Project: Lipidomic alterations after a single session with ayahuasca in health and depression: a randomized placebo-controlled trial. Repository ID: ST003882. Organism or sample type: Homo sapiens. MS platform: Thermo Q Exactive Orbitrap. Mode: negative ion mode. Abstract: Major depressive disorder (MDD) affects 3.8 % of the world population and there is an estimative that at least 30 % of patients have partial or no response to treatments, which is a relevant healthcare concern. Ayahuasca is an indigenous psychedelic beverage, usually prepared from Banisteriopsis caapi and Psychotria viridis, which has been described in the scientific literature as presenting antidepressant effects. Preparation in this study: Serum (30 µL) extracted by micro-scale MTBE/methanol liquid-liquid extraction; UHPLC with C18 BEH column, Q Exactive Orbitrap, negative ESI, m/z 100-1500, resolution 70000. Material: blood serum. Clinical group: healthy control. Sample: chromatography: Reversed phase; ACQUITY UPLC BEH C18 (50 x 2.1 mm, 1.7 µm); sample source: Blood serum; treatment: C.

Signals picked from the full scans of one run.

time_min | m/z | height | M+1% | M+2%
10.49 | 572.4815 | 2.7e5 | - | -
10.49 | 547.2613 | 2.5e5 | - | -
10.49 | 415.2340 | 2.2e5 | - | -
10.49 | 717.3393 | 2.2e5 | - | -
10.49 | 825.3082 | 1.9e5 | - | -
10.50 | 543.2303 | 5.0e5 | 33 | -
10.50 | 293.8913 | 5.0e5 | - | -
10.50 | 635.3251 | 4.8e5 | - | -
10.50 | 237.9929 | 4.6e5 | - | -
10.50 | 217.0130 | 4.5e5 | - | -
10.50 | 976.5818 | 4.4e5 | - | -
10.50 | 663.6300 | 3.7e5 | - | -
10.50 | 550.8402 | 3.3e5 | - | -
10.50 | 291.0078 | 3.1e5 | - | -
10.50 | 304.9644 | 2.9e5 | - | -
10.50 | 300.0807 | 2.9e5 | - | -
10.50 | 844.5648 | 2.9e5 | - | -
10.50 | 216.9182 | 2.6e5 | - | -
10.50 | 135.0451 | 2.4e5 | - | -
10.50 | 297.0082 | 2.4e5 | - | -
10.50 | 366.2708 | 2.3e5 | - | -
10.50 | 328.8849 | 2.3e5 | - | -
10.50 | 254.9068 | 2.2e5 | - | -
10.50 | 140.9725 | 2.2e5 | - | -
10.50 | 156.9985 | 2.1e5 | - | -
10.50 | 537.0146 | 2.0e5 | - | -
10.50 | 465.0398 | 1.8e5 | - | -
10.51 | 733.5666 | 2.8e5 | - | -
10.51 | 332.8841 | 2.5e5 | - | -
10.51 | 373.0107 | 2.4e5 | - | -
10.51 | 113.0609 | 2.2e5 | - | -
10.51 | 198.9756 | 2.2e5 | - | -
10.51 | 599.5011 | 1.9e5 | - | -
10.52 | 121.9441 | 3.8e5 | - | -
10.52 | 375.2938 | 3.7e5 | - | -
10.52 | 821.6019 | 2.9e5 | - | -
10.52 | 711.3430 | 2.8e5 | - | -
10.52 | 512.8560 | 2.7e5 | - | -
10.52 | 141.0615 | 2.2e5 | - | -
10.52 | 141.0243 | 2.2e5 | - | -
10.52 | 886.5793 | 2.1e5 | - | -
10.52 | 490.8196 | 2.0e5 | - | -
10.52 | 360.0170 | 2.0e5 | - | -
10.52 | 285.2074 | 1.8e5 | - | -
10.54 | 535.3862 | 4.7e5 | - | -
10.54 | 141.0113 | 4.4e5 | - | -
10.54 | 196.9944 | 3.7e5 | - | -
10.54 | 572.8770 | 3.6e5 | - | -
10.54 | 510.9187 | 3.2e5 | - | -
10.54 | 312.8993 | 3.2e5 | - | -
10.54 | 442.9801 | 2.9e5 | - | -
10.54 | 350.8503 | 2.7e5 | - | -
10.54 | 362.9821 | 2.6e5 | - | -
10.54 | 187.0977 | 2.2e5 | - | -
10.55 | 238.9896 | 4.7e5 | - | -
10.55 | 603.2518 | 4.3e5 | - | -
10.55 | 431.2288 | 2.9e5 | - | -
10.55 | 845.6101 | 2.7e5 | - | -
10.56 | 448.9971 | 4.5e5 | - | -
10.56 | 302.9992 | 3.5e5 | - | -
10.56 | 496.8905 | 3.4e5 | - | -
10.56 | 209.0044 | 3.3e5 | - | -
10.56 | 619.3511 | 3.1e5 | - | -
10.56 | 290.8837 | 3.0e5 | - | -
10.56 | 333.1557 | 2.9e5 | - | -
10.56 | 557.3004 | 2.8e5 | - | -
10.56 | 314.9807 | 2.7e5 | - | -
10.56 | 561.4524 | 2.7e5 | - | -
10.56 | 983.6007 | 2.3e5 | - | -
10.56 | 548.3136 | 2.2e5 | - | -
10.57 | 621.4739 | 3.9e5 | - | -
10.57 | 375.8945 | 3.8e5 | - | -
10.57 | 795.5509 | 3.1e5 | - | -
10.57 | 409.4052 | 2.6e5 | - | -
10.57 | 301.0108 | 2.5e5 | - | -
10.58 | 490.8736 | 5.1e5 | - | -
10.58 | 360.9769 | 4.7e5 | - | -
10.58 | 844.6074 | 4.4e5 | - | -
10.58 | 494.8995 | 4.2e5 | - | -
10.58 | 389.0768 | 3.4e5 | - | -
10.58 | 689.3096 | 3.3e5 | - | -
10.58 | 216.0044 | 3.3e5 | - | -
10.58 | 350.9481 | 2.6e5 | - | -
10.58 | 150.0019 | 2.2e5 | - | -
10.58 | 201.0769 | 2.0e5 | - | -
10.58 | 712.3062 | 1.9e5 | - | -
10.60 | 141.0216 | 4.2e5 | - | -
10.60 | 621.2085 | 3.8e5 | - | -
10.60 | 255.9490 | 3.5e5 | - | -
10.60 | 315.9276 | 3.4e5 | - | -
10.60 | 487.2906 | 2.9e5 | - | -
10.60 | 224.0234 | 2.5e5 | - | -
10.60 | 403.2338 | 2.0e5 | - | -
10.61 | 141.0227 | 5.1e5 | - | -
10.61 | 492.9628 | 3.5e5 | - | -
10.61 | 256.9461 | 3.3e5 | - | -
10.61 | 334.9385 | 2.9e5 | - | -
10.62 | 155.9470 | 4.9e5 | - | -
10.62 | 649.5054 | 3.7e5 | - | -
10.62 | 408.8701 | 3.5e5 | - | -
